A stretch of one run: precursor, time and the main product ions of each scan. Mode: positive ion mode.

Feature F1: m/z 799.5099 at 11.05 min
(797.513 999)
(226.952 409)
(158.966 352)
(265.968 315)
(427.912 274)
(430.906 274)
(498.908 258)
(357.193 250)
(282.963 246)
(797.727 246)
(642.655 221)
(230.989 217)
(217.084 205)
(326.304 201)
(445.261 192)
(252.881 184)
(313.268 184)
(441.295 184)
(661.893 184)
(728.480 184)
(797.682 184)
(498.293 180)
(661.355 180)
(727.453 180)
(311.239 176)
(353.116 176)
(268.956 172)
(369.247 172)

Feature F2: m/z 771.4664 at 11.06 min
(226.951 999)
(498.900 673)
(566.884 559)
(158.963 543)
(634.877 455)
(769.533 388)
(362.924 305)
(401.958 274)
(159.127 269)
(537.439 264)
(132.985 254)
(166.912 254)
(500.900 254)
(285.234 243)
(337.100 233)
(469.916 233)
(341.265 228)
(345.181 228)
(261.225 222)
(337.156 222)
(529.001 222)
(430.913 212)
(463.267 212)
(564.494 212)
(699.482 212)
(320.823 207)
(368.788 207)
(494.581 207)

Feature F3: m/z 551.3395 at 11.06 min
(508.545 999)
(548.464 920)
(481.255 725)
(548.863 406)
(122.097 298)
(492.545 298)
(549.315 265)
(344.050 249)
(320.720 228)
(129.991 224)
(504.259 220)
(442.313 211)
(211.037 207)
(395.247 203)
(518.326 203)
(303.133 199)
(480.402 199)
(254.291 195)
(503.229 195)
(528.983 195)
(540.831 195)
(105.067 191)
(159.120 187)
(284.311 187)
(518.435 187)
(549.455 187)
(470.357 174)
(419.160 170)

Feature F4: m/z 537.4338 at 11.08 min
(265.962 999)
(534.582 539)
(535.319 476)
(535.548 433)
(476.979 291)
(268.963 285)
(472.309 280)
(230.979 275)
(268.310 269)
(108.083 254)
(184.889 238)
(243.945 232)
(285.328 232)
(313.328 232)
(497.333 232)
(508.550 232)
(517.501 232)
(186.163 227)
(271.888 227)
(291.194 227)
(338.348 227)
(155.071 222)
(313.173 222)
(354.902 222)
(522.261 222)
(142.022 217)
(282.309 217)
(401.814 217)

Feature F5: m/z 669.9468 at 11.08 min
(667.399 999)
(668.403 651)
(430.912 607)
(226.948 593)
(537.451 519)
(362.928 451)
(667.494 357)
(469.933 338)
(566.827 299)
(538.448 279)
(661.426 279)
(598.847 274)
(243.929 264)
(666.436 264)
(158.964 260)
(667.552 255)
(294.931 250)
(625.532 250)
(654.499 235)
(359.766 230)
(555.381 230)
(456.318 225)
(472.793 225)
(536.880 220)
(439.133 215)
(552.482 215)
(664.819 215)
(311.296 211)

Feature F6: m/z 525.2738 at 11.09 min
(522.593 999)
(455.319 555)
(184.891 348)
(523.586 320)
(320.858 218)
(322.883 179)
(522.252 171)
(522.357 168)
(265.994 152)
(185.893 149)
(456.321 149)
(358.111 144)
(456.837 144)
(142.939 124)
(271.285 124)
(504.844 124)
(164.165 121)
(505.318 121)
(523.273 121)
(282.314 119)
(302.855 119)
(377.089 116)
(506.316 113)
(522.680 113)
(467.249 110)
(298.311 108)
(421.240 108)
(480.262 108)

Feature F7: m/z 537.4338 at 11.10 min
(535.322 999)
(265.960 720)
(494.525 655)
(534.577 577)
(226.953 545)
(137.138 506)
(535.583 500)
(507.308 493)
(142.937 448)
(489.808 448)
(468.212 422)
(337.818 363)
(108.082 357)
(186.082 344)
(417.243 337)
(294.942 325)
(495.520 325)
(129.985 318)
(132.985 312)
(492.553 312)
(497.289 312)
(535.802 312)
(107.053 305)
(453.799 305)
(282.317 298)
(330.853 298)
(332.814 298)
(509.542 298)

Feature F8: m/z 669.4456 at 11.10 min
(666.984 999)
(667.395 963)
(226.954 757)
(666.452 521)
(272.197 436)
(667.493 414)
(652.586 407)
(393.820 378)
(417.308 378)
(665.559 378)
(158.969 371)
(253.182 371)
(633.435 371)
(301.724 364)
(585.395 357)
(645.943 357)
(362.917 350)
(388.259 350)
(401.920 350)
(667.454 350)
(537.452 335)
(561.368 335)
(119.084 321)
(311.300 314)
(401.232 307)
(498.893 307)
(284.260 300)
(312.314 300)

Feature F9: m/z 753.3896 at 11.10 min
(709.378 999)
(711.378 819)
(710.383 751)
(712.381 350)
(713.384 115)
(694.352 65)
(693.348 53)
(695.351 50)
(714.397 48)
(750.514 45)
(654.315 32)
(751.515 29)
(696.350 28)
(387.205 26)
(749.502 26)
(653.340 24)
(653.301 23)
(632.423 22)

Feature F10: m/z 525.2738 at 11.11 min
(522.593 999)
(523.598 714)
(184.893 313)
(455.314 285)
(270.309 150)
(210.113 145)
(325.057 135)
(522.380 132)
(150.127 127)
(311.221 122)
(352.406 122)
(522.294 119)
(108.108 116)
(284.284 116)
(368.287 116)
(441.301 116)
(144.942 114)
(321.890 114)
(505.310 114)
(119.003 111)
(255.251 109)
(281.192 106)
(464.016 106)
(523.227 106)
(252.878 103)
(390.950 103)
(108.081 101)
(331.215 101)

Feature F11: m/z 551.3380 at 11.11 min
(508.543 999)
(122.097 453)
(549.317 315)
(548.401 306)
(481.272 239)
(226.977 235)
(299.343 218)
(150.137 214)
(227.193 214)
(319.915 210)
(503.250 206)
(469.920 197)
(299.223 189)
(142.937 185)
(287.144 180)
(298.163 180)
(298.346 180)
(164.127 176)
(256.257 176)
(466.536 176)
(505.802 176)
(533.478 176)
(288.267 172)
(483.241 172)
(407.198 168)
(465.234 168)
(481.265 168)
(548.494 168)

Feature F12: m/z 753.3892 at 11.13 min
(709.380 999)
(711.380 903)
(710.381 783)
(712.382 352)
(693.341 113)
(695.353 80)
(713.383 78)
(750.517 47)
(749.501 47)
(653.319 33)
(714.393 31)
(694.347 29)
(751.523 27)
(711.495 26)
(696.346 26)
(471.277 25)
(631.435 25)
(751.420 24)
(655.309 21)
(489.184 20)

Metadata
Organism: Cyanobacteria
Instrument: maXis
Preparation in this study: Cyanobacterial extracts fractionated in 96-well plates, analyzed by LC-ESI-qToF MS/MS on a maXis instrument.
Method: LC-ESI-qToF MS/MS, maXis
Dataset: Cyanobacteria
Repository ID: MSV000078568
